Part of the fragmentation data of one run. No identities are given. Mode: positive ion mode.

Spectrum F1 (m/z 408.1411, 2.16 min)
138.065,6 / 144.036,7 / 153.042,9 / 166.044,13 / 175.048,7 / 194.081,13 / 195.055,4 / 195.090,7 / 196.042,4 / 204.062,23 / 210.078,9 / 217.069,72 / 218.069,5 / 223.068,10 / 232.072,89 / 235.078,19 / 241.077,100 / 255.042,4 / 269.055,10 / 273.047,6 / 287.066,13 / 320.106,35

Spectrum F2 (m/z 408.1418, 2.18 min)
144.035,10 / 149.081,4 / 153.042,10 / 166.044,10 / 175.048,9 / 194.077,9 / 195.059,5 / 195.089,12 / 196.048,8 / 204.062,17 / 210.075,8 / 217.069,78 / 218.073,5 / 223.065,13 / 232.072,90 / 235.079,15 / 241.077,100 / 255.040,5 / 269.057,8 / 273.049,9 / 287.067,12 / 320.107,34

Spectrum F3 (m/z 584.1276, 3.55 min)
399.038,7 / 407.073,12 / 431.075,8 / 437.083,15 / 441.049,12 / 449.082,20 / 459.069,9 / 461.084,12 / 467.095,31 / 479.095,24 / 483.058,6 / 497.106,41 / 498.109,7 / 509.099,9 / 527.123,14 / 533.107,18 / 551.115,24 / 552.120,8 / 558.013,15 / 569.122,100 / 570.128,16

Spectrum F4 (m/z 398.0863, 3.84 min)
97.027,3 / 98.976,4 / 137.060,5 / 143.001,4 / 147.079,3 / 158.996,4 / 161.010,4 / 163.077,3 / 177.005,3 / 189.091,4 / 201.009,5 / 203.022,3 / 207.109,4 / 219.018,18 / 237.027,13 / 255.040,3 / 287.055,100 / 288.057,17 / 317.058,4 / 343.010,3 / 361.021,9 / 379.033,17

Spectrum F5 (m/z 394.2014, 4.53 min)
91.055,8 / 114.054,12 / 115.055,19 / 117.069,14 / 121.064,30 / 131.049,10 / 147.080,100 / 148.082,12 / 158.093,7 / 167.087,11 / 172.089,8 / 184.110,20 / 185.117,6 / 216.097,7 / 219.118,12 / 230.116,18 / 231.118,24 / 232.125,8 / 263.139,15 / 288.174,14 / 300.177,8 / 316.174,6

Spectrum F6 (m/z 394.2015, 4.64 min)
114.052,11 / 115.051,9 / 117.070,19 / 121.064,17 / 141.068,5 / 147.081,100 / 148.086,6 / 153.069,6 / 158.094,4 / 167.084,5 / 184.113,29 / 216.094,12 / 219.121,10 / 230.118,28 / 231.119,20 / 232.116,5 / 263.144,9 / 288.174,14 / 334.180,5 / 344.165,13 / 348.193,6 / 394.199,9

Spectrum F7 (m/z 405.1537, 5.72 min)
115.053,5 / 183.034,4 / 211.027,6 / 241.068,6 / 355.083,7 / 358.066,5 / 373.091,100 / 374.096,19 / 375.100,4 / 388.114,17 / 403.140,35

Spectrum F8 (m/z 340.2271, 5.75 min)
240.175,92 / 241.179,20 / 254.191,10 / 338.208,5 / 340.228,100

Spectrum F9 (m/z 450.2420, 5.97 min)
129.068,5 / 156.081,6 / 170.095,7 / 184.112,18 / 185.120,42 / 186.126,7 / 196.111,9 / 198.127,14 / 209.120,8 / 210.128,13 / 217.101,6 / 226.120,7 / 286.156,5 / 300.175,23 / 301.179,6 / 312.174,10 / 328.170,7 / 404.226,11 / 432.233,100 / 433.236,34 / 434.239,5 / 450.243,13

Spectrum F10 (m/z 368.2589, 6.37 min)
168.081,2 / 268.206,69 / 269.209,15 / 270.212,1 / 368.259,100

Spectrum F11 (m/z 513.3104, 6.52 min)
86.096,5 / 104.107,26 / 124.999,7 / 158.082,16 / 166.062,3 / 184.073,100 / 240.091,3 / 258.103,3 / 327.184,8 / 328.190,3 / 335.256,3 / 356.237,11 / 362.236,3 / 460.209,4 / 500.307,4 / 513.311,4

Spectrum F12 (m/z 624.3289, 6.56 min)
117.070,4 / 351.960,1 / 393.971,2 / 413.977,2 / 415.972,2 / 455.985,2 / 475.993,2 / 477.989,4 / 540.006,11 / 541.008,1 / 558.018,4 / 622.029,100

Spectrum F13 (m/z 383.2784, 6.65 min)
119.087,3 / 168.080,8 / 268.205,100 / 269.209,16 / 282.148,4 / 296.236,5 / 383.276,86

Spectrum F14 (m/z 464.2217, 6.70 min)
91.053,3 / 115.052,13 / 117.069,100 / 118.072,18 / 156.079,4 / 314.158,5 / 462.302,4 / 464.219,12

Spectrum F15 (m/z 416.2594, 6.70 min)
103.055,4 / 107.048,6 / 131.049,6 / 240.104,2 / 268.206,27 / 269.212,5 / 285.115,8 / 286.122,3 / 416.259,100

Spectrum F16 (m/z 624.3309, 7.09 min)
302.155,1 / 330.149,4 / 375.208,5 / 393.970,2 / 413.976,1 / 415.973,1 / 455.987,2 / 475.994,2 / 477.989,4 / 540.006,10 / 541.008,1 / 558.017,3 / 622.029,100

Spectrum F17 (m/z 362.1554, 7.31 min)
149.022,2 / 163.072,2 / 230.096,100 / 231.101,14 / 232.106,3 / 248.107,17 / 249.111,2 / 362.155,7

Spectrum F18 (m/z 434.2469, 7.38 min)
115.053,11 / 117.069,100 / 118.072,9 / 266.151,3 / 318.186,3 / 434.247,30

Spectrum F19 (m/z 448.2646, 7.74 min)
91.055,4 / 115.053,13 / 116.057,2 / 117.070,100 / 118.072,10 / 131.050,1 / 141.068,1 / 143.070,1 / 219.120,3 / 228.138,3 / 332.201,2 / 448.263,18

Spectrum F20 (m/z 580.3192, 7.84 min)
129.069,4 / 131.048,16 / 143.087,5 / 205.097,9 / 219.118,5 / 231.111,5 / 232.122,6 / 247.116,4 / 270.127,4 / 332.201,100 / 333.206,22 / 356.201,7 / 447.259,5 / 580.323,7

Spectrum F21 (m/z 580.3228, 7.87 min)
129.063,6 / 131.047,15 / 145.066,7 / 216.094,7 / 231.118,11 / 232.123,6 / 249.125,6 / 332.200,100 / 333.202,28 / 356.193,8 / 362.184,5 / 390.184,15 / 447.271,6

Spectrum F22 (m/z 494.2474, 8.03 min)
115.054,19 / 117.070,100 / 246.125,6 / 494.245,33

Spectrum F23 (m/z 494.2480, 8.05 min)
115.053,9 / 117.069,100 / 118.073,11 / 274.121,4 / 378.189,3 / 494.248,29

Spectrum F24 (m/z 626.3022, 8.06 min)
198.091,1 / 351.962,1 / 375.206,1 / 378.185,4 / 379.189,1 / 389.177,1 / 394.971,1 / 413.974,1 / 456.993,2 / 477.001,2 / 477.993,3 / 478.991,2 / 540.010,3 / 541.010,13 / 542.006,3 / 559.018,3 / 608.291,3 / 609.298,2 / 622.030,6 / 623.032,100 / 624.034,30 / 626.308,4

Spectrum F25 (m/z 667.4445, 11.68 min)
651.769,7 / 667.442,100

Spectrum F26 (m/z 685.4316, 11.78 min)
683.435,2 / 685.437,100

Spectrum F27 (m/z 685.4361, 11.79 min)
553.340,1 / 685.436,100

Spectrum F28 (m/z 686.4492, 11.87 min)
423.287,3 / 475.287,4 / 489.385,3 / 671.126,8 / 671.452,4 / 683.445,4 / 686.447,100

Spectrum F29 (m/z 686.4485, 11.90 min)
467.406,5 / 670.783,8 / 671.110,4 / 671.452,7 / 686.447,100

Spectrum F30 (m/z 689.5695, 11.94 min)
467.411,8 / 468.407,6 / 489.389,9 / 670.778,8 / 671.118,6 / 686.113,48 / 686.451,100 / 686.788,71 / 687.127,67 / 687.466,41 / 687.760,5 / 687.809,14 / 689.572,52

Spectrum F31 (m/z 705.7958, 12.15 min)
481.306,5 / 533.340,5 / 650.411,5 / 690.134,5 / 690.458,7 / 690.787,4 / 691.145,5 / 705.800,100

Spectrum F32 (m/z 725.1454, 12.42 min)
481.301,10 / 685.441,13 / 705.442,7 / 709.807,11 / 725.145,100

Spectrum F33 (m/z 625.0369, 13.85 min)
393.971,2 / 413.977,1 / 415.972,1 / 455.987,2 / 475.994,2 / 477.990,4 / 540.005,10 / 541.008,1 / 558.017,3 / 622.029,100 / 623.032,18

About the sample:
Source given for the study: food fermentation metagenome
Acquired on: maXis
This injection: material: plant; food item: market spice; method: C18 RP-UHPLC, positive mode, maXis Impact; extract: ethanol
Title: GFOP - Food - Plate6 chocolate tea egg
